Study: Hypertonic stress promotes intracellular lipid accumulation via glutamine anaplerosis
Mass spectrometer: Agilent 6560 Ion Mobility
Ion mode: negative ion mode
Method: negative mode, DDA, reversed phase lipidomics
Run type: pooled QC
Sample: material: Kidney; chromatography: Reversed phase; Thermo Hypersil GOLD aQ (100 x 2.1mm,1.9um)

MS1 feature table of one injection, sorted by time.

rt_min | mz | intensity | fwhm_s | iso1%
18.17 | 844.9480 | 3.8e3 | 30 | -
18.17 | 533.0270 | 3.7e3 | 12 | -
18.17 | 613.0275 | 3.7e3 | 25 | -
18.17 | 653.0375 | 3.6e3 | 15 | -
18.17 | 847.0499 | 3.6e3 | 32 | -
18.17 | 685.0395 | 3.6e3 | 31 | -
18.17 | 919.0574 | 3.6e3 | 77 | -
18.18 | 1449.9761 | 1.0e4 | 21 | 84
18.18 | 479.0229 | 4.4e3 | 33 | -
18.18 | 483.0188 | 4.0e3 | 8 | -
18.18 | 917.0607 | 3.6e3 | 59 | -
18.18 | 899.0568 | 3.5e3 | 37 | -
18.18 | 291.0025 | 3.5e3 | 9 | -
18.20 | 1480.0250 | 4.4e3 | 36 | -
18.20 | 339.0031 | 4.2e3 | 6 | -
18.20 | 333.0071 | 4.0e3 | 40 | -
18.20 | 571.0281 | 4.0e3 | 104 | -
18.20 | 953.0588 | 3.7e3 | 104 | -
18.20 | 695.0368 | 3.5e3 | 3 | -
18.21 | 1457.0256 | 4.5e3 | 23 | -
18.21 | 769.0454 | 3.9e3 | 133 | -
18.21 | 365.0081 | 3.8e3 | 17 | -
18.21 | 977.0623 | 3.6e3 | 47 | -
18.21 | 399.0119 | 5.0e3 | 13 | -
18.21 | 286.9952 | 4.9e3 | 16 | -
18.21 | 669.0358 | 4.6e3 | 88 | -
18.21 | 675.0344 | 4.4e3 | 27 | -
18.21 | 313.0076 | 4.0e3 | 4 | -
18.21 | 807.0487 | 3.9e3 | 48 | -
18.21 | 621.0356 | 3.6e3 | 73 | -
18.23 | 401.0093 | 5.2e3 | 25 | -
18.23 | 1424.9650 | 4.5e3 | 30 | -
18.23 | 493.0180 | 4.2e3 | 7 | -
18.23 | 751.0433 | 4.0e3 | 19 | -
18.23 | 463.0156 | 3.9e3 | 36 | -
18.23 | 409.0080 | 3.8e3 | 55 | -
18.23 | 663.0331 | 3.6e3 | 18 | -
18.23 | 859.0470 | 3.6e3 | 7 | -
18.23 | 725.0447 | 3.6e3 | 9 | -
18.25 | 723.0407 | 4.3e3 | 128 | -
